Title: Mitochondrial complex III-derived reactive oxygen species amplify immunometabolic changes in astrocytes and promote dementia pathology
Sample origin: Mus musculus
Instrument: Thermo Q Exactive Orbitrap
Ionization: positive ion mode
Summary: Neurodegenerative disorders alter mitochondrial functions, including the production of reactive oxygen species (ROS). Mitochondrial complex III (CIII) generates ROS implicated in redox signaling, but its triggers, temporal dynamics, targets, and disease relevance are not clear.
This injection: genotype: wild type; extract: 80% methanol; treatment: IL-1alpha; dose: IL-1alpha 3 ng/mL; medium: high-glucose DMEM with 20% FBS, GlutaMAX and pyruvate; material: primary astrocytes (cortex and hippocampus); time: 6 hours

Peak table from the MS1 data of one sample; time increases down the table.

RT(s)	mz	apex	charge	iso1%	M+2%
580	419.079	7.2e4	-	-	-
580	335.056	6.8e4	-	-	-
580	305.055	6.3e4	-	-	-
580	209.052	6.0e4	-	-	-
580	90.091	5.3e4	-	-	-
580	353.044	5.2e4	-	-	-
580	214.090	4.4e4	-	-	-
580	185.114	3.7e4	-	-	-
581	276.191	3.8e5	1	9	-
581	250.050	3.1e5	-	-	-
581	406.131	2.4e5	-	-	-
581	86.060	2.1e5	-	-	-
581	146.980	2.0e5	-	-	-
581	223.553	1.7e5	2	31	-
581	282.087	1.5e5	2	29	-
581	180.086	1.4e5	-	-	-
581	407.075	1.3e5	-	-	-
581	216.066	1.2e5	-	-	-
581	290.547	9.4e4	-	-	-
581	342.059	7.6e4	-	-	-
581	239.138	7.4e4	-	-	-
581	101.060	5.9e4	-	-	-
581	171.076	5.4e4	-	-	-
581	140.082	3.9e4	-	-	-
581	222.097	3.7e4	-	-	-
582	146.165	3.3e5	-	-	-
582	350.101	2.2e5	-	-	-
582	154.044	2.1e5	-	-	-
582	343.075	2.0e5	2	48	-
582	175.119	2.0e5	-	-	-
582	335.094	2.0e5	-	-	-
582	332.590	1.9e5	-	-	-
582	342.575	1.5e5	-	-	-
582	542.132	1.3e5	-	-	-
582	242.558	1.1e5	-	-	-
582	147.112	1.0e5	-	-	-
582	237.196	9.2e4	-	-	-
582	202.051	9.2e4	-	-	-
582	558.119	9.0e4	-	-	-
582	165.113	8.4e4	-	-	-
582	147.022	8.3e4	-	-	-
582	194.084	8.0e4	-	-	-
582	232.062	7.0e4	-	-	-
582	145.097	6.4e4	-	-	-
582	165.064	4.9e4	-	-	-
582	392.192	4.7e4	-	-	-
582	207.124	4.7e4	-	-	-
582	186.034	4.4e4	-	-	-
582	170.062	3.8e4	-	-	-
584	241.559	4.0e5	-	-	-
584	331.591	3.8e5	2	49	-
584	281.079	3.1e5	-	-	-
584	467.144	1.9e5	-	-	-
584	222.565	1.6e5	2	46	-
584	219.133	1.5e5	-	-	-
584	648.204	1.4e5	-	-	-
584	264.117	1.4e5	-	-	-
584	231.573	1.0e5	-	-	-
584	496.118	1.0e5	-	-	-
584	378.055	9.7e4	-	-	-
584	502.660	7.9e4	-	-	-
584	231.582	7.3e4	-	-	-
584	228.565	7.2e4	-	-	-
584	233.082	6.0e4	-	-	-
584	142.086	3.7e4	-	-	-
585	166.054	4.4e5	-	-	-
585	370.110	4.1e5	2	32	-
585	203.139	3.9e5	-	-	-
585	426.625	3.8e5	-	-	-
585	520.163	3.2e5	1	27	-
585	262.072	3.0e5	2	47	-
585	181.570	2.9e5	2	30	-
585	70.021	2.5e5	-	-	-
585	600.177	2.5e5	-	-	-
585	365.780	2.0e5	3	73	-
585	251.088	2.0e5	-	-	-
585	213.098	1.8e5	-	-	-
585	286.139	1.5e5	-	-	-
585	114.055	1.3e5	-	-	-
585	301.592	1.0e5	-	-	-
585	460.142	1.0e5	-	-	-
585	111.092	9.8e4	-	-	-
585	427.125	9.5e4	-	-	-
585	205.118	8.2e4	-	-	-
585	316.055	8.1e4	-	-	-
585	241.129	6.9e4	-	-	-
586	440.134	3.8e5	-	-	-
586	503.190	3.7e5	2	36	-
586	372.318	2.6e5	-	-	-
586	300.592	2.4e5	-	-	-
586	556.174	2.4e5	-	-	-
586	457.622	2.0e5	-	-	-
586	427.623	2.0e5	-	-	-
586	857.277	1.9e5	-	-	-
586	86.096	1.9e5	-	-	-
586	631.740	1.8e5	2	69	-
586	631.213	1.8e5	-	-	-
586	301.093	1.6e5	-	-	-
586	374.638	1.4e5	-	-	-
586	71.072	1.1e5	-	-	-
